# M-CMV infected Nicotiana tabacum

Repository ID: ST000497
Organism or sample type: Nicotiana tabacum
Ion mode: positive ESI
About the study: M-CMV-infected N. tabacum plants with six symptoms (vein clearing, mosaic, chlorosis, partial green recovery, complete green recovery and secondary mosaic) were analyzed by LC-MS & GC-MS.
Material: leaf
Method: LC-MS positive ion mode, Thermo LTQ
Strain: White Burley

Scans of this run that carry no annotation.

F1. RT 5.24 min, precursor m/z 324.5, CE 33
strong (>30%): 306.4 305.4 99.9
medium (5-30%): 287.3 288.4 307.5 221.3 280.3 112.9 244.2 261.4 286.3 304.6 250.2 262.3 220.3
weak (<5%): 207.3 239.3 289.4 258.3 245.3 235.2

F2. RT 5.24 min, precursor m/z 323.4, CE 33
strong (>30%): 306.4 305.3
medium (5-30%): 99.9 287.4 288.3 286.4 221.2 280.4 113.1 261.2 304.3 244.3 243.3 262.3 258.3
weak (<5%): 235.2 207.2 250.3

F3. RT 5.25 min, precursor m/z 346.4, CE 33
strong (>30%): 328.7 283.5 317.3 346.5 299.6 311.4 313.4
medium (5-30%): 269.7 315.6 297.1 309.4 174.8 329.3 327.4 305.5 234.8 242.3 289.1 279.0 298.4 260.8

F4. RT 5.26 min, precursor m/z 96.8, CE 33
strong (>30%): 96.9
weak (<5%): 68.9

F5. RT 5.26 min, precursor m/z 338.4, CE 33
strong (>30%): 321.3 303.4
medium (5-30%): 322.4 212.2 240.3 304.5 268.4 282.4 149.1 226.2
weak (<5%): 198.1 254.3 135.1

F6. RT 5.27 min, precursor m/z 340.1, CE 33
strong (>30%): 322.4 304.3
medium (5-30%): 287.4 261.1 321.7 312.3 269.3 243.3 305.3 323.4 286.8 203.2 177.1

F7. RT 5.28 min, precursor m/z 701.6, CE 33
strong (>30%): 497.5 683.4
medium (5-30%): 498.4 395.4 684.5
weak (<5%): 599.4

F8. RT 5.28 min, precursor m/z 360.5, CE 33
strong (>30%): 343.1
medium (5-30%): 342.5 341.4 297.3 163.0
weak (<5%): 325.2

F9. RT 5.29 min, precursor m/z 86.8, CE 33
strong (>30%): 86.9
medium (5-30%): 85.9

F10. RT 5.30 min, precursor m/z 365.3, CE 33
strong (>30%): 243.1
medium (5-30%): 244.1
weak (<5%): 319.2 347.4

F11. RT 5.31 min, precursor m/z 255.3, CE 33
strong (>30%): 130.0
medium (5-30%): 156.1 131.0

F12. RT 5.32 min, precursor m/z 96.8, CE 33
strong (>30%): 97.0
weak (<5%): 55.0

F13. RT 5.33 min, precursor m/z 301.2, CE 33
strong (>30%): 245.1
medium (5-30%): 246.1 171.0

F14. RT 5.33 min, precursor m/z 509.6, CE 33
strong (>30%): 203.0 259.1 347.4
medium (5-30%): 185.2 491.5 348.4 260.2 401.3 204.0 453.4 441.3 380.4 477.3
weak (<5%): 330.7 373.0

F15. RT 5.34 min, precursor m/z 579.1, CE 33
strong (>30%): 301.2

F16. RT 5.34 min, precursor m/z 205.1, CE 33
strong (>30%): 148.9
medium (5-30%): 187.0 185.9 170.0

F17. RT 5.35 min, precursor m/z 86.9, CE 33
strong (>30%): 86.8
weak (<5%): 69.1

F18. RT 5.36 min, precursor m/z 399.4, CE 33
strong (>30%): 299.2 198.9
weak (<5%): 300.3

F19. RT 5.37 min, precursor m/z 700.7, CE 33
strong (>30%): 683.3
medium (5-30%): 277.2 429.3

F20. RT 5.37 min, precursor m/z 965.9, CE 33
strong (>30%): 681.6 687.6
medium (5-30%): 682.5 688.7 803.8 519.6

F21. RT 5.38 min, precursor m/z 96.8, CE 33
strong (>30%): 95.8
medium (5-30%): 96.9

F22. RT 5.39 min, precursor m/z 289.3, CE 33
strong (>30%): 271.2
medium (5-30%): 231.1 245.4 215.2
weak (<5%): 135.0

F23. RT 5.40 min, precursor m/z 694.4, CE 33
strong (>30%): 497.5 353.3 659.5 514.9
medium (5-30%): 335.3 261.1 663.8 243.4 677.0

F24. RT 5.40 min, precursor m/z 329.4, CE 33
strong (>30%): 311.3
medium (5-30%): 312.4

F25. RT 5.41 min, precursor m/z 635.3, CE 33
strong (>30%): 329.4
weak (<5%): 616.6 617.7

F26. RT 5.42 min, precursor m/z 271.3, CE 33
strong (>30%): 215.2 201.2 147.1 187.1 161.2
medium (5-30%): 173.0 229.3 149.0 159.1 163.1 189.2 175.1 177.1 133.1 119.0 121.1 109.0 145.1 95.0 135.0 228.6 123.2 243.3 191.1 107.0 137.0 80.9 105.0 216.3
weak (<5%): 203.3

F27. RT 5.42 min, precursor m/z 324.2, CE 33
strong (>30%): 305.3 306.4 291.1
medium (5-30%): 287.5 100.0 309.0 271.3 293.3 307.4 277.3 288.4 286.7 292.3 280.4 187.0 239.2 289.2 261.0 191.1 262.4 185.0 250.7 186.4 279.4 221.3 113.1 244.4 273.4
weak (<5%): 122.8 220.3 193.3 308.2 267.1 249.1 166.7 263.7

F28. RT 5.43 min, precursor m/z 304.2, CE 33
strong (>30%): 287.0
medium (5-30%): 199.1 286.3

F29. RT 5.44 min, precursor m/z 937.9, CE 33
strong (>30%): 681.6 659.6
medium (5-30%): 682.6 660.6 775.9 519.5
weak (<5%): 497.4 776.9

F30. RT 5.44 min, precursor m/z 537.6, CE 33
strong (>30%): 203.2 375.4 259.2 519.0
medium (5-30%): 185.1 520.0 503.1 281.2 282.3 376.4 357.3 481.4 299.0 204.1
weak (<5%): 260.2
